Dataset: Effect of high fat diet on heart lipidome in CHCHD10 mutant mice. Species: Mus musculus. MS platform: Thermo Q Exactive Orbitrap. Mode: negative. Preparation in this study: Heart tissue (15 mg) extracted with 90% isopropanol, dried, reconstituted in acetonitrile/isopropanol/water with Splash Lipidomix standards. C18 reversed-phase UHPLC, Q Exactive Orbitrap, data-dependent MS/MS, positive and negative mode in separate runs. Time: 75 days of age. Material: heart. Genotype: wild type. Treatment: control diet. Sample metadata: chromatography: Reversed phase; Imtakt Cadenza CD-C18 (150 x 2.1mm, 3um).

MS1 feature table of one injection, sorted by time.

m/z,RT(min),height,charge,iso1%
224.9092,0.10,3.5e5,-,-
231.9321,0.10,2.8e5,-,-
834.5316,0.10,2.2e5,1,53
307.8566,0.10,1.8e5,-,-
207.9189,0.10,1.7e5,-,-
249.9786,0.10,1.4e5,-,-
214.8805,0.10,1.1e5,-,-
241.8995,0.10,1.0e5,-,-
353.8494,0.10,9.6e4,-,-
790.5415,0.10,9.3e4,1,47
326.8306,0.10,7.0e4,-,-
885.5516,0.10,6.3e4,-,-
349.8679,0.10,5.0e4,-,-
324.8469,0.10,4.8e4,-,-
390.8713,0.16,5.8e4,-,-
232.7644,0.16,5.6e4,-,-
234.7618,0.16,4.5e4,-,-
304.9147,1.09,1.0e5,-,-
242.9439,1.53,4.8e4,-,-
628.0577,1.80,2.0e5,1,22
690.0285,1.80,6.0e4,-,-
696.0462,1.80,4.5e4,-,-
498.9808,1.82,7.7e4,-,-
555.0879,1.82,7.1e4,-,-
565.0486,1.84,5.1e5,1,15
784.1513,1.84,5.0e5,1,34
314.0191,1.84,4.1e5,-,-
536.1151,1.84,4.0e5,1,13
717.0678,1.84,3.5e5,-,-
613.1408,1.84,3.4e5,1,20
560.0808,1.84,3.0e5,1,21
542.0703,1.84,2.8e5,-,-
430.9927,1.84,2.7e5,-,-
684.0640,1.84,2.5e5,-,-
231.9318,1.84,2.4e5,-,-
311.1694,1.84,2.2e5,1,16
445.0535,1.84,2.1e5,1,23
325.1849,1.84,1.9e5,1,17
303.0329,1.84,1.9e5,-,-
572.1151,1.84,1.8e5,-,-
405.0739,1.84,1.5e5,-,-
339.2004,1.84,1.3e5,-,-
686.1428,1.84,1.1e5,-,-
428.0270,1.84,1.0e5,-,-
665.2156,1.84,8.8e4,1,20
618.0868,1.84,8.6e4,-,-
571.1309,1.84,8.6e4,-,-
728.1534,1.84,8.3e4,-,-
432.0178,1.84,7.7e4,-,-
325.0153,1.84,6.9e4,-,-
362.8758,1.84,6.8e4,-,-
595.1432,1.84,6.5e4,-,-
629.1361,1.84,6.3e4,-,-
662.1033,1.84,6.3e4,-,-
772.1800,1.84,6.2e4,1,33
297.1535,1.84,6.1e4,-,-
466.9999,1.84,5.0e4,-,-
248.9222,1.84,4.7e4,-,-
354.0615,1.84,4.6e4,-,-
576.0756,1.86,4.9e5,-,-
323.0289,1.86,4.4e5,-,-
239.0346,1.86,3.5e5,-,-
259.0226,1.86,3.1e5,-,-
298.0241,1.86,2.9e5,-,-
337.0779,1.86,2.7e5,-,-
308.0991,1.86,2.6e5,-,-
324.0937,1.86,2.5e5,-,-
302.0552,1.86,2.2e5,-,-
254.0342,1.86,1.7e5,-,-
732.0563,1.86,1.6e5,-,-
733.0393,1.86,1.6e5,-,-
437.0098,1.86,1.5e5,-,-
289.0333,1.86,1.3e5,-,-
253.0502,1.86,1.2e5,-,-
357.9984,1.86,1.1e5,-,-
755.0234,1.86,1.1e5,-,-
611.1439,1.86,1.0e5,1,15
300.0493,1.86,1.0e5,-,-
599.0413,1.86,9.2e4,-,-
322.0449,1.86,8.3e4,-,-
553.0480,1.86,7.1e4,-,-
290.1725,1.86,6.9e4,-,-
231.0876,1.86,6.6e4,-,-
711.2203,1.86,6.2e4,-,-
230.1511,1.86,5.7e4,-,-
662.1584,1.86,5.3e4,-,-
397.0890,1.86,4.9e4,-,-
582.1915,1.86,4.8e4,-,-
558.0645,1.86,4.8e4,-,-
257.1148,1.86,4.5e4,-,-
309.1130,1.88,4.8e5,-,-
300.0386,1.88,2.2e5,-,-
243.0276,1.88,1.3e5,-,-
274.0573,1.88,1.2e5,-,-
549.1677,1.88,9.6e4,-,-
236.0237,1.88,8.2e4,-,-
220.0398,1.88,7.9e4,-,-
274.1776,1.88,7.1e4,-,-
307.0676,1.88,5.9e4,-,-
482.0310,1.88,5.5e4,-,-
571.0616,1.88,5.3e4,-,-
414.0437,1.90,4.5e5,1,19
452.9837,1.90,3.5e5,-,-
307.1149,1.90,7.5e4,-,-
430.0177,1.92,4.4e5,1,18
468.9575,1.92,2.1e5,-,-
280.9085,1.92,2.0e5,-,-
442.9547,1.92,2.0e5,-,-
206.1035,1.92,1.8e5,-,-
373.9722,1.92,1.7e5,-,-
244.0464,1.92,1.7e5,-,-
343.1248,1.92,1.6e5,-,-
387.1150,1.92,1.4e5,-,-
364.8700,1.92,1.3e5,-,-
404.0144,1.92,1.3e5,-,-
458.9289,1.92,1.2e5,-,-
328.0589,1.92,1.0e5,-,-
536.9450,1.92,1.0e5,-,-
404.9990,1.92,9.6e4,-,-
217.0354,1.94,3.8e5,-,-
298.1136,1.94,3.8e5,-,-
313.1135,1.94,3.7e5,-,-
256.0467,1.94,3.3e5,-,-
359.9180,1.94,2.9e5,-,-
413.0842,1.94,2.8e5,-,-
265.0479,1.94,2.5e5,-,-
419.9884,1.94,2.4e5,-,-
267.0062,1.94,2.2e5,-,-
286.0606,1.94,2.1e5,-,-
383.1147,1.94,2.1e5,-,-
251.9896,1.94,2.0e5,-,-
343.9439,1.94,2.0e5,-,-
404.9307,1.94,1.8e5,-,-
281.0218,1.94,1.8e5,-,-
270.0623,1.94,1.8e5,-,-
420.9732,1.94,1.5e5,-,-
344.0326,1.94,1.5e5,-,-
443.8794,1.94,1.4e5,-,-
349.8892,1.94,1.4e5,-,-
365.9727,1.94,1.4e5,-,-
257.9346,1.94,1.4e5,-,-
222.0984,1.94,1.3e5,-,-
219.9785,1.94,1.1e5,-,-
427.9055,1.94,1.1e5,-,-
382.1009,1.94,1.1e5,-,-
230.0072,1.94,1.0e5,-,-
379.0831,1.94,1.0e5,-,-
376.0204,1.94,8.8e4,-,-
282.0113,1.94,8.8e4,-,-
332.9566,1.94,8.6e4,-,-
341.1091,1.94,8.5e4,-,-
297.9853,1.94,8.3e4,-,-
433.9600,1.94,6.9e4,-,-
297.0109,1.94,6.8e4,-,-
296.9991,1.94,6.7e4,-,-
352.1221,1.96,5.3e5,-,-
494.0372,1.96,4.7e5,-,-
208.9851,1.96,4.4e5,-,-
229.0233,1.96,4.1e5,-,-
509.9042,1.96,4.0e5,-,-
285.1129,1.96,3.6e5,-,-
377.0859,1.96,3.3e5,-,-
344.9366,1.96,3.3e5,-,-
215.0329,1.96,3.3e5,-,-
284.0415,1.96,2.9e5,-,-
491.9336,1.96,2.6e5,-,-
375.8917,1.96,2.6e5,-,-
366.9651,1.96,2.5e5,-,-
444.9821,1.96,2.3e5,-,-
547.9667,1.96,2.3e5,-,-
362.9081,1.96,2.3e5,-,-
531.9933,1.96,2.2e5,-,-
218.9944,1.96,2.1e5,-,-
428.8981,1.96,2.1e5,-,-
267.9634,1.96,2.1e5,-,-
460.9561,1.96,2.1e5,-,-
657.0070,1.96,2.0e5,-,-
203.9947,1.96,2.0e5,-,-
283.1138,1.96,2.0e5,-,-
350.9920,1.96,1.8e5,-,-
581.8399,1.96,1.7e5,-,-
315.0250,1.96,1.7e5,-,-
418.8693,1.96,1.6e5,-,-
422.9533,1.96,1.6e5,-,-
512.8596,1.96,1.6e5,-,-
420.9053,1.96,1.6e5,-,-
337.0533,1.96,1.5e5,-,-
468.1399,1.96,1.5e5,-,-
348.9704,1.96,1.5e5,-,-
515.9595,1.96,1.4e5,-,-
338.9916,1.96,1.4e5,-,-
506.9146,1.96,1.4e5,-,-
508.0171,1.96,1.3e5,-,-
477.0583,1.96,1.3e5,-,-
420.8668,1.96,1.3e5,-,-
241.9606,1.96,1.2e5,-,-
214.0336,1.96,1.2e5,-,-
430.8956,1.96,1.2e5,-,-
316.9828,1.96,1.1e5,-,-
281.0447,1.96,1.0e5,-,-
381.9652,1.96,9.8e4,-,-
535.9080,1.96,9.4e4,-,-
314.0983,1.96,9.4e4,-,-
429.0080,1.96,9.4e4,-,-
336.0259,1.96,7.7e4,-,-
294.0174,1.96,7.5e4,-,-
217.0301,1.96,7.2e4,-,-
656.9420,1.96,6.3e4,-,-
368.0264,1.96,5.4e4,-,-
509.0264,1.98,5.3e5,1,24
523.8811,1.98,5.3e5,1,26
256.0498,1.98,5.2e5,-,-
440.0289,1.98,4.7e5,-,-
360.9108,1.98,4.6e5,-,-
466.1239,1.98,4.5e5,-,-
341.0061,1.98,4.2e5,-,-
299.0878,1.98,4.1e5,-,-
721.9606,1.98,4.1e5,-,-
438.9269,1.98,4.1e5,-,-
419.0213,1.98,4.0e5,-,-
411.9929,1.98,3.9e5,-,-
354.9657,1.98,3.7e5,-,-
759.9173,1.98,3.4e5,-,-
517.9367,1.98,3.4e5,-,-
668.0774,1.98,3.3e5,-,-
243.9662,1.98,3.3e5,-,-
603.0004,1.98,3.2e5,-,-
635.0252,1.98,3.2e5,-,-
471.9871,1.98,3.1e5,-,-
279.0274,1.98,3.0e5,-,-
523.9915,1.98,3.0e5,-,-
493.9689,1.98,2.9e5,-,-
684.0051,1.98,2.8e5,-,-
565.0455,1.98,2.8e5,-,-
533.9111,1.98,2.8e5,-,-
618.9781,1.98,2.7e5,-,-
454.9013,1.98,2.7e5,-,-
670.8795,1.98,2.7e5,-,-
513.9617,1.98,2.7e5,-,-
493.0532,1.98,2.7e5,-,-
325.0322,1.98,2.6e5,-,-
452.1379,1.98,2.6e5,-,-
581.0183,1.98,2.6e5,-,-
305.0473,1.98,2.5e5,-,-
258.0750,1.98,2.5e5,-,-
491.9802,1.98,2.5e5,-,-
509.9430,1.98,2.4e5,-,-
501.9630,1.98,2.4e5,-,-
543.0160,1.98,2.4e5,-,-
585.8815,1.98,2.4e5,-,-
514.0056,1.98,2.4e5,-,-
361.0204,1.98,2.3e5,-,-
406.9379,1.98,2.3e5,-,-
422.9118,1.98,2.2e5,-,-
569.9074,1.98,2.1e5,-,-
531.9515,1.98,2.1e5,-,-
376.9943,1.98,2.1e5,-,-
522.8891,1.98,2.1e5,-,-
396.0187,1.98,2.1e5,-,-
539.9651,1.98,2.1e5,-,-
672.9820,1.98,2.0e5,-,-
672.8767,1.98,2.0e5,-,-
370.9395,1.98,2.0e5,-,-
607.9523,1.98,2.0e5,-,-
238.0722,1.98,1.9e5,-,-
706.0330,1.98,1.9e5,-,-
343.0036,1.98,1.9e5,-,-
529.9362,1.98,1.9e5,-,-
922.8875,1.98,1.8e5,-,-
424.0560,1.98,1.8e5,-,-
884.9311,1.98,1.8e5,-,-
455.0295,1.98,1.7e5,-,-
761.9131,1.98,1.7e5,-,-
290.9716,1.98,1.7e5,-,-
252.0549,1.98,1.6e5,-,-
634.0420,1.98,1.6e5,-,-
413.1430,1.98,1.6e5,-,-
420.1249,1.98,1.6e5,-,-
446.0843,1.98,1.5e5,-,-
853.0291,1.98,1.5e5,-,-
688.8492,1.98,1.5e5,-,-
815.0734,1.98,1.5e5,-,-
345.0975,1.98,1.5e5,-,-
434.9964,1.98,1.4e5,-,-
553.9329,1.98,1.4e5,-,-
291.9305,1.98,1.3e5,-,-
394.1031,1.98,1.3e5,-,-
519.9336,1.98,1.3e5,-,-
476.0063,1.98,1.2e5,-,-
619.0508,1.98,1.2e5,-,-
414.9601,1.98,1.2e5,-,-
634.9577,1.98,1.1e5,-,-
671.9980,1.98,1.0e5,-,-
265.9953,1.98,6.7e4,-,-
475.9565,1.98,6.1e4,-,-
628.9913,1.98,6.1e4,-,-
488.0031,1.98,4.9e4,-,-
521.0337,2.00,5.1e5,-,-
598.9427,2.00,5.1e5,-,-
662.0227,2.00,5.1e5,-,-
543.0626,2.00,5.0e5,-,-
593.0148,2.00,5.0e5,-,-
336.0915,2.00,4.9e5,-,-
505.1068,2.00,4.8e5,-,-
630.1217,2.00,3.9e5,-,-
295.0008,2.00,3.8e5,-,-
436.0983,2.00,3.6e5,-,-
577.0405,2.00,3.5e5,-,-
347.1131,2.00,3.5e5,-,-
410.1273,2.00,3.5e5,-,-
737.9343,2.00,3.3e5,-,-
330.0690,2.00,3.3e5,-,-
699.9791,2.00,3.2e5,1,35
775.8895,2.00,3.1e5,-,-
314.0877,2.00,3.1e5,-,-
680.0735,2.00,3.0e5,-,-
268.0706,2.00,2.9e5,-,-
282.0847,2.00,2.8e5,-,-
452.0830,2.00,2.5e5,-,-
787.0374,2.00,2.3e5,-,-
412.1592,2.00,2.3e5,-,-
389.1316,2.00,2.2e5,-,-
846.9740,2.00,2.2e5,-,-
354.0267,2.00,2.1e5,-,-
793.0924,2.00,2.1e5,-,-
718.0299,2.00,2.0e5,-,-
509.9699,2.00,1.9e5,-,-
385.1481,2.00,1.9e5,-,-
471.0032,2.00,1.8e5,-,-
547.9257,2.00,1.8e5,-,-
451.0988,2.00,1.7e5,-,-
498.0322,2.00,1.6e5,-,-
831.0476,2.00,1.6e5,-,-
315.0716,2.00,1.6e5,-,-
273.1459,2.00,1.6e5,-,-
398.1433,2.00,1.5e5,-,-
646.0483,2.00,1.5e5,-,-
462.0585,2.00,1.5e5,-,-
755.9855,2.00,1.4e5,-,-
376.0087,2.00,1.4e5,-,-
280.0111,2.00,1.4e5,-,-
690.0588,2.00,1.3e5,-,-
374.0367,2.00,1.3e5,-,-
527.0886,2.00,1.2e5,-,-
777.8883,2.00,1.1e5,-,-
307.0733,2.00,5.7e4,-,-
315.0811,2.00,5.4e4,-,-
288.0839,2.00,5.3e4,-,-
293.0496,2.02,4.0e5,-,-
306.0583,2.02,3.2e5,-,-
329.0858,2.02,2.8e5,-,-
362.1208,2.02,2.1e5,-,-
642.1176,2.02,1.6e5,-,-
365.0506,2.02,1.5e5,-,-
225.0618,2.02,1.4e5,-,-
535.1544,2.02,1.3e5,-,-
431.0914,2.02,1.3e5,-,-
334.0757,2.02,1.3e5,-,-
221.9843,2.02,1.3e5,-,-
371.1324,2.02,1.0e5,-,-
430.9337,2.02,1.0e5,-,-
520.0604,2.02,1.0e5,-,-
236.4782,2.02,9.5e4,-,-
511.1611,2.02,8.4e4,-,-
281.9789,2.02,6.7e4,-,-
316.0345,2.03,4.1e5,-,-
395.1319,2.03,2.0e5,-,-
276.0410,2.03,1.9e5,-,-
372.1049,2.03,1.6e5,-,-
242.0783,2.03,1.5e5,-,-
209.0667,2.03,1.1e5,-,-
355.0761,2.03,1.0e5,-,-
672.9412,2.03,7.0e4,-,-
581.9929,2.03,5.7e4,-,-
277.9745,2.03,5.5e4,-,-
289.0681,2.05,4.0e5,-,-
265.0193,2.05,3.4e5,-,-
298.0240,2.05,2.7e5,-,-
390.1158,2.05,1.1e5,-,-
320.0622,2.05,9.6e4,-,-
403.0065,2.05,8.9e4,-,-
283.0685,2.05,7.7e4,-,-
319.0786,2.05,5.8e4,-,-
366.0977,2.05,5.2e4,-,-
281.0516,2.07,4.9e5,-,-
248.0402,2.07,3.5e5,-,-
219.0149,2.07,2.1e5,-,-
269.0879,2.07,1.1e5,-,-
462.1734,2.07,7.6e4,-,-
253.0931,2.07,6.3e4,-,-
300.0490,2.07,5.4e4,-,-
613.1408,2.07,4.9e4,-,-
694.9222,2.07,4.6e4,-,-
263.0411,2.09,3.6e5,-,-
332.0967,2.09,2.7e5,-,-
343.1179,2.09,2.2e5,-,-
247.0633,2.09,1.8e5,-,-
395.0613,2.09,1.4e5,-,-
408.0970,2.09,1.3e5,-,-
357.1061,2.09,9.9e4,-,-
